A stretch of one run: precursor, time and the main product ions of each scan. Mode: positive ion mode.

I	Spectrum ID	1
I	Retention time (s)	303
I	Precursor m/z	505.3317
505.333=100.0;
439.007=14.8;
436.761=13.5;
393.176=15.7;
375.015=13.3;
347.010=16.7;
292.163=16.3;
278.206=13.3;
263.073=14.6;
185.943=16.5

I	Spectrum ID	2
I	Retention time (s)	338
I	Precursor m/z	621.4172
621.416=100.0;
560.152=16.1;
436.139=15.3;
409.073=17.7;
403.891=15.3;
338.923=17.5;
314.998=17.7;
309.040=16.9;
177.145=16.9;
104.104=15.9

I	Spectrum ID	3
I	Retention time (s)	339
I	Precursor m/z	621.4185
621.416=100.0;
582.862=12.3;
563.252=11.9;
539.993=11.1;
351.125=10.9;
281.072=11.1;
239.100=15.3;
195.007=14.0;
167.090=10.9;
91.057=14.0

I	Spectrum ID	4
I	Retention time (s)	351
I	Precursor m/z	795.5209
517.116=14.6;
472.973=15.3;
410.255=57.8;
409.255=100.0;
407.242=15.1;
359.224=14.4;
268.071=17.7;
238.117=18.2;
201.117=15.8;
175.040=29.2

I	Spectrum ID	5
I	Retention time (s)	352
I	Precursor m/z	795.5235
706.460=14.8;
694.984=12.4;
692.518=12.6;
453.188=14.4;
445.302=11.9;
410.254=23.0;
409.257=100.0;
390.720=15.9;
151.008=16.4;
115.969=13.7

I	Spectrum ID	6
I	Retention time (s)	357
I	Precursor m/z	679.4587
679.463=100.0;
590.274=10.0;
509.123=11.6;
351.184=11.1;
334.853=12.2;
281.965=10.4;
271.149=10.4;
248.804=11.1;
184.076=24.2;
129.103=10.0

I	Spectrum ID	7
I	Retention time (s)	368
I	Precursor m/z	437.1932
437.192=100.0;
407.168=8.5;
399.929=8.6;
251.111=8.6;
234.112=8.1;
193.060=10.6;
149.067=9.1;
143.085=9.3;
107.049=8.9;
93.067=9.7

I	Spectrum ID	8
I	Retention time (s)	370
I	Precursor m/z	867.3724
456.175=10.1;
455.210=6.2;
455.161=22.4;
454.166=45.9;
453.167=100.0;
405.266=7.4;
357.211=5.7;
265.147=5.6;
184.069=6.7;
155.819=5.5

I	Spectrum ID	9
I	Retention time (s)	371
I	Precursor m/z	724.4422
546.967=9.1;
495.052=11.5;
439.199=24.4;
438.311=9.4;
438.204=29.4;
437.193=100.0;
389.185=10.1;
335.021=8.1;
219.060=8.5;
191.110=8.3

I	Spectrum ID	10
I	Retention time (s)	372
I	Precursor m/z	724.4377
707.961=10.3;
533.063=11.0;
438.196=37.4;
437.192=100.0;
429.513=9.5;
369.129=12.6;
344.061=9.5;
263.053=11.8;
196.924=11.5;
104.110=12.1

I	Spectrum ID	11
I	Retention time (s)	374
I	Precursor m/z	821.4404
618.311=10.9;
439.265=10.9;
438.194=30.1;
437.194=100.0;
408.241=13.8;
407.234=33.5;
394.260=11.3;
387.207=11.0;
167.038=12.0;
100.091=11.8

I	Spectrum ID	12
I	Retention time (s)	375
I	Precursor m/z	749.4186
609.063=12.3;
452.178=12.1;
438.198=33.3;
437.189=100.0;
363.217=11.5;
335.223=11.9;
262.904=13.0;
253.052=13.4;
184.073=12.3;
86.094=12.5

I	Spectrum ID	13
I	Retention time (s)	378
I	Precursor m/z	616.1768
616.176=100.0;
614.178=15.6;
557.162=29.9;
549.914=8.3;
337.263=6.7;
283.021=6.6;
278.000=6.4;
269.104=6.7;
168.984=6.6;
135.006=7.2

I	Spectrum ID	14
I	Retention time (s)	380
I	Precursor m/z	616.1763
616.177=100.0;
614.178=16.9;
598.158=2.9;
559.170=3.4;
558.165=12.5;
557.164=39.4;
512.875=3.0;
498.151=3.0;
427.163=4.4;
337.931=3.5

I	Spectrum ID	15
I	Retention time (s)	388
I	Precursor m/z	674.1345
656.174=10.4;
618.185=19.4;
617.185=42.5;
616.173=100.0;
594.167=16.1;
557.163=19.4;
405.854=10.5;
384.061=9.8;
257.161=9.6;
130.996=9.9

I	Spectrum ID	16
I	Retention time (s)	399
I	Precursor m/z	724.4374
617.269=13.0;
616.190=17.5;
542.985=13.2;
439.140=12.3;
419.279=12.7;
310.298=11.1;
275.058=12.3;
269.172=10.9;
184.073=100.0;
125.000=18.8

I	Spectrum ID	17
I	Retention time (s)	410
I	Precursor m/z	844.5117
828.544=10.5;
652.265=9.5;
519.326=23.4;
518.379=9.3;
518.320=100.0;
496.342=10.7;
459.251=17.4;
223.092=10.0;
184.073=23.3;
104.105=32.2

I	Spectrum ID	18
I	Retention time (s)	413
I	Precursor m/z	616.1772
616.177=100.0;
614.169=9.3;
601.150=5.5;
559.160=5.7;
558.164=15.1;
557.161=42.9;
555.160=4.6;
498.141=4.7;
373.150=4.5;
184.073=9.4

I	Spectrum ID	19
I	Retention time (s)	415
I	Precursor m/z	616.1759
616.176=100.0;
614.178=9.1;
613.858=5.3;
559.168=5.2;
558.164=14.8;
557.163=54.8;
209.076=5.3;
184.072=15.6;
128.073=5.7;
104.076=5.6

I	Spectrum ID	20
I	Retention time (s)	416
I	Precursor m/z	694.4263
659.399=10.9;
658.401=18.9;
465.313=12.2;
339.297=9.6;
337.230=8.8;
326.213=9.2;
277.292=11.0;
184.072=100.0;
172.120=8.8;
145.034=9.1

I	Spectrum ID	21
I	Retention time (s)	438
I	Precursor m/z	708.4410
659.409=8.8;
658.406=12.3;
395.304=7.5;
349.234=11.7;
302.159=7.3;
208.003=7.2;
192.106=6.3;
185.076=10.6;
184.074=100.0;
133.066=8.7

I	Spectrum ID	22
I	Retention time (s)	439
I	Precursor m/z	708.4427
658.411=24.5;
489.584=8.3;
453.322=8.5;
434.090=7.6;
341.309=11.8;
339.307=8.1;
185.077=25.5;
184.074=100.0;
131.160=8.3;
86.101=7.7

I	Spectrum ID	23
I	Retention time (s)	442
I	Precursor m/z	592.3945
592.400=11.8;
433.224=12.6;
339.287=18.3;
330.152=12.0;
209.165=12.7;
184.074=100.0;
173.094=14.7;
123.121=12.4;
113.058=12.9;
98.984=14.0

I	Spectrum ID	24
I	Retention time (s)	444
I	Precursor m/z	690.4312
596.288=15.7;
386.851=14.8;
373.230=14.1;
349.229=25.8;
342.952=14.4;
341.302=19.1;
298.125=15.5;
297.974=14.6;
185.075=15.5;
184.073=100.0

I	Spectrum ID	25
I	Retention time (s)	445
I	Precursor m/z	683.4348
683.441=72.8;
680.476=12.9;
484.258=15.3;
363.238=13.3;
202.062=13.3;
185.082=13.1;
184.073=100.0;
183.800=13.5;
121.062=14.3;
119.048=12.9

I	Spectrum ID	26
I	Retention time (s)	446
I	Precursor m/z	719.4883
719.485=46.0;
667.635=14.1;
457.342=14.1;
397.278=15.9;
313.137=14.6;
307.228=14.8;
185.073=25.3;
184.072=100.0;
157.054=14.1;
99.046=15.7

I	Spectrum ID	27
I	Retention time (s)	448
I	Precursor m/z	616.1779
616.176=100.0;
557.161=54.4;
419.251=15.7;
302.145=15.7;
301.149=28.4;
242.124=18.1;
164.079=15.7;
146.979=15.0;
104.105=20.9;
96.042=15.7

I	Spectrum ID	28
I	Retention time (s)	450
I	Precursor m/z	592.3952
453.318=22.7;
301.054=10.6;
266.141=11.6;
220.153=13.8;
215.095=11.2;
185.077=20.1;
184.098=20.1;
184.071=100.0;
141.056=14.7;
113.068=14.2

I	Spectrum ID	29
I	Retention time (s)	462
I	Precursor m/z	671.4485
531.361=10.4;
479.362=9.7;
477.358=15.2;
381.673=7.8;
348.224=23.6;
347.295=7.1;
347.218=100.0;
345.227=8.7;
184.073=34.4;
82.889=6.8

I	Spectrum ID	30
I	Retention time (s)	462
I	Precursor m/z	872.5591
872.562=20.7;
870.541=22.2;
834.526=10.7;
811.496=10.5;
807.503=11.1;
340.263=10.4;
336.270=10.0;
217.120=10.8;
184.073=100.0;
167.031=11.0

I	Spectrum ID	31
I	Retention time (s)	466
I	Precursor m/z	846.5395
846.541=14.3;
830.544=16.0;
828.531=23.2;
341.303=15.8;
313.282=17.5;
295.253=13.6;
251.152=13.9;
186.077=13.6;
184.073=100.0;
133.059=13.9

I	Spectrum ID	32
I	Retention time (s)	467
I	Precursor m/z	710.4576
708.489=10.4;
707.485=17.7;
660.430=17.2;
569.364=10.3;
451.384=10.3;
341.313=10.4;
323.022=11.2;
184.073=100.0;
168.032=10.1;
125.001=10.3

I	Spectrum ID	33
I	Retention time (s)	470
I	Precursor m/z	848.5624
846.555=10.7;
828.524=8.4;
755.381=6.5;
750.488=7.0;
660.551=9.1;
647.512=7.1;
377.282=6.4;
299.205=7.9;
184.073=100.0;
183.116=7.1

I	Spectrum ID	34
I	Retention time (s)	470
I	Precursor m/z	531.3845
531.386=100.0;
373.119=12.2;
333.230=11.7;
329.254=13.9;
251.023=11.5;
207.161=12.4;
206.083=13.0;
143.016=17.6;
113.059=12.0;
89.005=14.1

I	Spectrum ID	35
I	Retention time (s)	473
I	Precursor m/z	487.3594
487.361=100.0;
430.094=12.3;
409.309=15.6;
321.241=13.3;
311.185=15.2;
280.165=12.1;
272.785=12.9;
184.072=19.8;
150.137=11.9;
125.056=14.8

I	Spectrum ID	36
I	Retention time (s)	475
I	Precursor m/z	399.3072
399.309=100.0;
378.298=11.0;
296.293=12.3;
284.246=10.0;
220.218=14.6;
199.072=11.3;
182.106=11.3;
176.104=16.6;
169.095=10.4;
119.083=11.0

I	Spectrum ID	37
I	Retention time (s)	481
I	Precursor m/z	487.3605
487.361=100.0;
451.187=10.2;
407.089=10.6;
351.774=10.7;
290.972=12.3;
256.088=9.9;
200.154=9.5;
190.040=9.7;
98.991=9.7;
82.940=12.1

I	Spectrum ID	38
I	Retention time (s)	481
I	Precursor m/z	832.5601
830.558=12.4;
814.557=8.7;
644.390=10.0;
537.408=9.4;
439.341=11.5;
313.275=12.8;
185.075=15.5;
184.073=100.0;
152.060=9.9;
86.098=8.4

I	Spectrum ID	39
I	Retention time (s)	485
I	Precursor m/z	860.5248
857.557=12.1;
551.360=9.7;
537.392=13.1;
377.261=18.3;
377.027=9.6;
347.262=12.1;
347.221=10.1;
214.853=9.6;
205.083=10.9;
184.073=100.0

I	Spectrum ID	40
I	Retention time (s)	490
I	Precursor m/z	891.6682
888.543=17.9;
539.398=18.2;
538.395=27.0;
537.396=100.0;
379.218=24.0;
378.305=14.3;
377.266=23.0;
261.190=12.9;
244.126=15.5;
184.074=72.2

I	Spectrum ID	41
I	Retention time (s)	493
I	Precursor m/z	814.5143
812.506=12.6;
765.955=10.0;
686.545=10.3;
558.415=11.2;
347.198=12.2;
184.072=100.0;
163.125=10.6;
135.117=11.3;
128.098=12.6;
125.000=15.1

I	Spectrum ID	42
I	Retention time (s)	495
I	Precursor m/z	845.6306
826.504=14.1;
725.551=8.9;
539.389=10.2;
538.396=21.7;
537.394=100.0;
341.303=18.6;
332.227=13.1;
331.226=47.5;
185.076=15.0;
184.073=63.1

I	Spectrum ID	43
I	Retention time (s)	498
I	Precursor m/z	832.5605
832.555=24.3;
830.538=13.2;
830.524=10.3;
814.545=11.5;
673.502=9.7;
655.479=9.8;
628.506=9.5;
341.314=11.5;
316.195=9.5;
184.074=100.0

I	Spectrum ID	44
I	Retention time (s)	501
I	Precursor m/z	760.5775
760.572=16.7;
741.480=10.2;
422.194=10.2;
378.321=13.5;
242.285=9.6;
219.104=9.6;
218.058=10.5;
184.073=100.0;
138.053=11.0;
86.096=11.9

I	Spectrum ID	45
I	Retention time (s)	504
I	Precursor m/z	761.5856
761.588=9.1;
569.416=8.4;
502.253=8.9;
437.194=11.0;
289.103=13.4;
270.073=7.5;
196.871=7.7;
185.073=7.6;
184.073=100.0;
129.827=8.4

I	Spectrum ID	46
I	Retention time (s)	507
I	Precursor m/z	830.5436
830.547=18.3;
828.533=9.8;
814.590=10.2;
673.494=9.5;
341.299=15.0;
339.289=9.6;
215.100=7.3;
188.118=7.8;
185.075=10.3;
184.073=100.0

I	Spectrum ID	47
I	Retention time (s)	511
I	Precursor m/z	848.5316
689.492=16.7;
670.597=15.1;
666.470=19.2;
665.459=15.8;
538.402=26.6;
537.389=71.3;
348.103=16.2;
341.305=26.0;
333.232=16.5;
184.073=100.0

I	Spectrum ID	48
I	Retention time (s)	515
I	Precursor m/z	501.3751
501.378=100.0;
499.321=11.2;
488.190=12.9;
305.242=9.6;
235.138=8.5;
232.079=13.4;
214.227=11.0;
206.932=12.9;
164.918=11.0;
79.891=9.9

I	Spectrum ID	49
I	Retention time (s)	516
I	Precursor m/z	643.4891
395.315=9.2;
383.271=8.2;
351.259=9.3;
343.217=8.3;
334.242=32.8;
334.157=8.9;
333.239=100.0;
101.056=9.0;
95.084=9.3;
86.100=12.6

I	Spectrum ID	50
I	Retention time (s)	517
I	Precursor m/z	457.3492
457.348=100.0;
455.232=8.0;
409.201=9.7;
295.927=11.0;
225.166=10.1;
213.018=12.1;
184.075=7.5;
159.116=9.7;
121.966=11.0;
93.071=12.7

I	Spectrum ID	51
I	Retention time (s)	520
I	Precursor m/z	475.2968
470.796=24.9;
420.226=17.5;
364.171=30.6;
363.172=66.8;
308.108=28.0;
307.109=94.9;
251.047=100.0;
233.050=19.0;
184.072=38.5;
166.082=18.2

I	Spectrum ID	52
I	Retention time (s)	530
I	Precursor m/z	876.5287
876.532=12.2;
874.580=32.8;
856.562=20.0;
537.407=13.9;
368.198=11.5;
341.301=30.1;
333.201=13.2;
323.909=11.5;
285.132=11.5;
184.074=100.0

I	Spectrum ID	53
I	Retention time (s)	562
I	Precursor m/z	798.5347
795.504=13.1;
778.472=14.1;
778.413=15.0;
637.475=13.3;
411.299=10.3;
339.290=22.0;
185.070=15.6;
184.072=100.0;
169.095=13.0;
133.096=10.9

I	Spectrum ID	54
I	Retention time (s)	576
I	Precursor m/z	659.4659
659.471=100.0;
551.331=14.1;
511.395=14.8;
496.278=20.6;
491.388=11.6;
463.711=14.4;
312.314=13.4;
222.113=11.7;
190.111=11.9;
108.082=13.8

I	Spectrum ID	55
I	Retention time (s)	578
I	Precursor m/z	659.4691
659.465=100.0;
639.437=16.7;
607.392=15.1;
551.323=31.5;
505.394=15.5;
495.272=36.1;
253.059=15.8;
233.186=18.5;
227.136=18.9;
140.145=18.0

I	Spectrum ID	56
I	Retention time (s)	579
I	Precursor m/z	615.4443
615.445=100.0;
613.338=9.5;
612.376=7.3;
527.482=7.6;
357.196=6.8;
332.174=8.1;
328.111=6.8;
327.201=7.2;
196.094=6.6;
133.086=8.3

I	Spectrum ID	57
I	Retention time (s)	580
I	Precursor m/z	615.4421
615.442=100.0;
613.462=9.9;
612.401=10.1;
527.409=10.2;
478.331=9.7;
283.278=9.9;
279.198=9.9;
221.142=10.6;
176.064=10.1;
91.076=9.6

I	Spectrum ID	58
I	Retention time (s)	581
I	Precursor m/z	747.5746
745.476=15.1;
745.353=16.0;
607.581=12.8;
606.551=24.2;
605.548=46.1;
387.288=15.8;
362.278=12.8;
184.072=100.0;
135.118=13.3;
97.099=13.5

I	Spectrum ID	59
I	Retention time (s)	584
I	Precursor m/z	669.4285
669.427=100.0;
667.451=20.3;
666.943=12.9;
666.460=16.3;
665.501=16.8;
287.182=19.6;
229.145=18.8;
227.127=19.3;
203.127=21.3;
87.043=22.7

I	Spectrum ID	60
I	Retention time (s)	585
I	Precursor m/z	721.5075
719.471=16.1;
685.432=26.4;
663.469=15.1;
607.381=19.4;
495.269=17.4;
468.888=11.5;
341.312=11.9;
215.144=14.4;
185.080=16.2;
184.071=100.0

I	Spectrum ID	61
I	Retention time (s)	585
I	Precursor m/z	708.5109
706.438=8.8;
705.492=11.2;
663.449=17.7;
607.382=22.7;
552.316=12.0;
551.329=22.5;
495.267=7.9;
185.076=8.2;
184.072=100.0;
107.052=9.2

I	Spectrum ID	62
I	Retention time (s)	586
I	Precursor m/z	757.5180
742.536=19.3;
615.498=22.3;
416.832=18.1;
233.169=20.5;
188.917=17.7;
185.075=26.3;
184.071=100.0;
157.104=17.9;
117.088=30.9;
76.880=18.1

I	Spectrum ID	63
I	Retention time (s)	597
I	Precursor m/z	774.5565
757.549=10.4;
756.564=12.5;
634.517=14.8;
633.513=11.7;
617.509=12.7;
401.019=10.6;
238.175=9.6;
185.076=13.2;
184.073=100.0;
113.073=9.1

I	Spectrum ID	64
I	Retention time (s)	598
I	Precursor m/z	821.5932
819.593=8.0;
804.576=7.3;
685.428=8.8;
651.011=8.3;
617.516=7.2;
281.278=7.5;
184.073=100.0;
184.045=8.3;
162.031=8.1;
158.082=8.0

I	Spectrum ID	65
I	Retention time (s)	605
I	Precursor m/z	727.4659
727.471=3.1;
687.441=10.9;
686.437=56.8;
685.434=100.0;
184.072=3.0;
87.045=3.7

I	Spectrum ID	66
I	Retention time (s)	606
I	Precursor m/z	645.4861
645.488=100.0;
453.290=11.8;
351.247=12.6;
313.271=10.3;
277.059=11.5;
264.271=16.5;
198.778=11.3;
191.024=10.2;
175.134=13.7;
107.090=10.9

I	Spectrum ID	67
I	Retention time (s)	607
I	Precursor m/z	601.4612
601.464=100.0;
599.534=11.8;
599.448=16.0;
558.810=11.4;
470.528=12.2;
415.275=14.1;
378.104=15.6;
348.262=12.5;
326.104=12.0;
296.898=11.2

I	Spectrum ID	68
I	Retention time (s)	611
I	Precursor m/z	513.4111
513.409=100.0;
487.408=6.3;
469.311=9.2;
426.794=6.7;
415.312=6.4;
387.071=6.8;
381.809=6.6;
378.178=6.4;
308.728=6.6;
224.016=6.6

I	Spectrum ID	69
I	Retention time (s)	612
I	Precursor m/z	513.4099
513.410=100.0;
474.391=7.2;
469.391=8.1;
453.904=7.3;
336.804=7.9;
261.128=7.9;
256.262=8.0;
218.245=11.9;
188.917=7.5;
109.101=8.1

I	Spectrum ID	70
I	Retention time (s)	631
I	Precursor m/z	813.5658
813.566=100.0;
563.378=13.1;
535.271=29.9;
520.961=15.0;
369.228=13.4;
368.965=13.8;
313.210=15.9;
286.809=15.6;
222.137=14.3;
115.074=22.7

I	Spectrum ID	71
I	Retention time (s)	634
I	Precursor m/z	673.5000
673.500=100.0;
670.611=16.9;
670.433=23.1;
335.218=23.3;
309.144=13.3;
233.921=12.7;
209.151=14.8;
204.924=16.0;
157.124=14.0;
117.092=14.4

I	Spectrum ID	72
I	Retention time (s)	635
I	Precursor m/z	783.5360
783.548=30.7;
258.161=23.7;
233.174=20.5;
229.141=49.4;
203.130=33.9;
201.120=22.5;
200.121=100.0;
184.073=30.4;
89.048=22.2;
87.042=30.1

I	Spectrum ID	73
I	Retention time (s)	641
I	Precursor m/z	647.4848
647.487=100.0;
645.468=22.4;
630.603=12.2;
613.626=9.3;
585.432=9.5;
335.215=20.4;
265.266=25.1;
264.269=49.0;
252.279=9.5;
72.016=10.4

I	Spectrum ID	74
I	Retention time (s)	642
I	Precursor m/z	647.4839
647.485=100.0;
645.469=81.0;
333.203=20.5;
282.281=20.3;
265.267=26.0;
264.268=86.5;
254.992=14.6;
252.267=21.5;
232.130=15.4;
87.045=15.4

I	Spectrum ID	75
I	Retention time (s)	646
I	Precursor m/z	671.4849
671.488=100.0;
669.683=11.1;
339.291=11.1;
333.205=15.8;
244.304=12.2;
204.134=11.1;
186.902=9.8;
158.130=11.3;
151.145=9.4;
107.087=9.9

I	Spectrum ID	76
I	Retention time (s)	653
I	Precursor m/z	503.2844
503.283=100.0;
501.382=23.6;
501.246=16.2;
457.274=56.0;
370.088=20.4;
255.125=17.3;
203.912=17.8;
167.064=15.2;
135.001=15.7;
107.087=16.2

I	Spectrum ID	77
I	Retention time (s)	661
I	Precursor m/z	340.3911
340.392=100.0;
304.978=11.7;
296.295=11.5;
281.098=13.6;
254.718=15.3;
241.037=10.3;
211.107=13.1;
182.130=9.9;
168.009=12.9;
111.087=19.0

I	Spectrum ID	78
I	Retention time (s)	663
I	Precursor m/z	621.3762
619.433=32.5;
619.368=100.0;
606.321=16.4;
554.390=26.0;
553.385=79.4;
325.130=18.0;
313.182=57.3;
282.277=34.6;
275.065=16.4;
264.265=22.1

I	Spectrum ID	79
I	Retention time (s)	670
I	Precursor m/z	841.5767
841.566=59.2;
839.118=70.0;
647.395=79.2;
287.685=95.0;
258.167=72.5;
230.151=67.5;
203.127=89.2;
145.089=60.8;
132.105=68.3;
117.087=100.0

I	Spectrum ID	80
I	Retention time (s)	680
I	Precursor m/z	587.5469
587.547=100.0;
585.417=9.6;
585.377=14.2;
433.299=9.5;
355.139=10.0;
287.163=11.5;
188.014=12.4;
181.098=10.3;
162.996=12.2;
109.095=11.8

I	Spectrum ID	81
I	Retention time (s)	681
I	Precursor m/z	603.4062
603.404=100.0;
601.525=16.1;
567.349=16.9;
352.303=12.1;
242.276=12.1;
228.856=12.5;
210.046=13.2;
203.120=13.0;
177.108=12.3;
163.113=12.1

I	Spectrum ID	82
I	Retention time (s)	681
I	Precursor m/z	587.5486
587.550=100.0;
585.691=11.9;
484.363=11.7;
427.065=11.5;
379.033=12.1;
361.118=11.1;
324.900=11.5;
283.258=10.6;
242.982=13.6;
191.027=13.8

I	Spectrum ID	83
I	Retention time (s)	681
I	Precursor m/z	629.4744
629.478=100.0;
626.903=16.4;
626.391=15.0;
613.714=25.7;
483.900=15.0;
425.219=15.2;
317.203=17.3;
285.031=16.4;
176.080=18.5;
87.045=16.4

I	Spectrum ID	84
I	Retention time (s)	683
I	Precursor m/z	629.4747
629.476=100.0;
557.055=12.9;
482.811=14.6;
339.156=14.8;
323.139=12.1;
243.087=11.7;
223.050=11.3;
215.161=13.4;
146.034=13.6;
119.854=11.1

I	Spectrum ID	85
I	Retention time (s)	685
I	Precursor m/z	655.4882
655.487=100.0;
615.478=11.5;
450.004=12.6;
420.978=12.6;
372.167=11.7;
331.175=12.5;
318.208=16.6;
280.155=13.4;
216.922=17.6;
158.963=14.0

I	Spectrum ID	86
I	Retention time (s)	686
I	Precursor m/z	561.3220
561.323=76.0;
559.514=100.0;
559.384=47.5;
517.320=13.0;
515.321=25.0;
387.282=14.5;
227.876=13.4;
145.099=12.4;
132.933=15.1;
107.965=22.2

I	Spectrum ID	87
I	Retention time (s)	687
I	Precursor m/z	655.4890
655.488=100.0;
443.420=11.0;
373.224=13.8;
371.174=17.4;
318.210=21.5;
216.918=13.5;
143.011=11.3;
135.017=11.3;
134.996=12.2;
132.997=14.0

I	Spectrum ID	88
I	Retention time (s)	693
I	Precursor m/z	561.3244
561.326=74.3;
559.516=62.4;
559.379=100.0;
558.478=32.6;
515.307=14.9;
513.462=15.3;
265.142=14.0;
254.974=14.0;
191.029=14.9;
147.052=14.0

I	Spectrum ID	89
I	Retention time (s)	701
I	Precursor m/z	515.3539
515.355=100.0;
513.511=22.3;
513.414=14.6;
256.264=14.8;
229.121=14.1;
217.187=13.3;
210.056=16.7;
176.065=13.3;
146.999=12.2;
134.013=12.6

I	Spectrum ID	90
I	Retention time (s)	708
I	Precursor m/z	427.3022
427.300=100.0;
425.222=26.8;
424.767=16.7;
367.198=16.4;
366.863=15.1;
314.264=15.6;
233.088=15.4;
228.173=17.2;
177.094=18.0;
177.068=14.8

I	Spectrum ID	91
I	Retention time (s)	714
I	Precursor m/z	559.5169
559.519=100.0;
515.322=31.9;
287.993=11.7;
226.943=11.2;
216.918=15.7;
209.074=12.3;
184.888=16.8;
174.925=12.7;
163.002=11.0;
139.097=15.5

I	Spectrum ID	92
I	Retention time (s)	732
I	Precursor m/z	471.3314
471.330=100.0;
429.350=11.6;
429.275=12.6;
240.085=13.2;
217.982=9.8;
165.926=12.0;
143.071=10.4;
135.117=12.2;
132.986=12.6;
107.975=10.4

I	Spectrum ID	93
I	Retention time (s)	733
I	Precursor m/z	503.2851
503.288=100.0;
457.281=20.5;
399.292=16.1;
252.878=41.0;
242.844=16.1;
232.017=16.9;
184.888=14.7;
162.050=14.2;
119.012=18.1;
80.948=15.9

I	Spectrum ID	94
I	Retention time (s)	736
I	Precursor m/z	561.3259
561.326=97.7;
559.514=100.0;
559.377=62.7;
516.325=22.4;
515.315=25.8;
457.273=25.5;
334.105=20.2;
162.994=21.7;
158.969=18.4;
90.977=24.0

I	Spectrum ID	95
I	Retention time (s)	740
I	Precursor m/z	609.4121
609.411=100.0;
606.444=15.5;
335.252=16.1;
259.966=14.3;
252.969=13.5;
246.061=13.9;
224.864=15.9;
106.946=14.1;
90.063=14.1;
87.042=13.5

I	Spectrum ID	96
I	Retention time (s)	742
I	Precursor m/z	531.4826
531.481=100.0;
493.084=11.4;
385.178=11.6;
325.716=11.1;
295.867=10.7;
261.070=11.6;
226.950=18.1;
175.031=11.4;
158.961=18.6;
90.973=20.7

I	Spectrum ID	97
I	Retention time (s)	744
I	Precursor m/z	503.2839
503.282=100.0;
501.382=13.0;
501.303=11.2;
457.281=18.2;
398.873=12.7;
304.260=11.8;
301.206=15.3;
252.876=11.5;
216.918=11.3;
148.993=13.5

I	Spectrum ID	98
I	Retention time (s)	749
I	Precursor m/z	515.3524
515.354=100.0;
513.082=13.0;
469.333=14.8;
457.350=14.1;
283.258=14.6;
226.956=16.1;
202.011=13.0;
176.068=15.7;
175.150=13.4;
90.972=14.1

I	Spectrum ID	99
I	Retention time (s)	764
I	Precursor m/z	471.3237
471.323=100.0;
469.379=13.1;
413.173=12.4;
383.124=12.5;
329.147=10.5;
307.104=12.9;
251.127=13.6;
250.996=12.7;
216.925=10.7;
96.998=11.1

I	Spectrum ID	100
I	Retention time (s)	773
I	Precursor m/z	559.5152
559.519=100.0;
424.801=19.1;
352.214=19.1;
349.290=18.8;
324.983=18.2;
302.951=21.2;
226.944=25.0;
216.922=29.4;
196.997=18.8;
160.046=18.5

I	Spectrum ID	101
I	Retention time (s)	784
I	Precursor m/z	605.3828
603.408=40.5;
602.451=9.5;
559.324=11.8;
540.402=10.7;
539.404=15.5;
538.498=8.2;
538.395=37.4;
537.392=100.0;
523.742=9.4;
445.450=13.5

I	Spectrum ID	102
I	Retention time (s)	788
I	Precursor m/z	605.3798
603.411=24.1;
539.941=13.3;
539.392=29.9;
538.397=43.4;
537.391=100.0;
518.603=11.8;
400.887=12.6;
376.775=13.3;
262.254=12.0;
88.079=11.4

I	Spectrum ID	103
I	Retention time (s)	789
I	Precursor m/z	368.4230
368.422=100.0;
364.080=5.7;
329.187=6.8;
325.331=8.2;
324.741=6.4;
324.324=27.7;
267.257=6.9;
204.021=5.7;
184.887=8.2;
132.070=5.6

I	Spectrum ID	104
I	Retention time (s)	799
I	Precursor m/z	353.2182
324.323=14.1;
254.136=12.8;
232.964=14.5;
231.141=22.5;
230.138=100.0;
229.036=13.0;
189.123=13.2;
148.087=58.6;
107.062=12.6;
80.882=16.1

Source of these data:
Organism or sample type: Mus musculus
MS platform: maXis
Sample: extract: ethanol-water (9:1); sex: female; method: extraction ethanol-water (9:1); C18 positive ESI; health: healthy; genotype: specific pathogen free
Data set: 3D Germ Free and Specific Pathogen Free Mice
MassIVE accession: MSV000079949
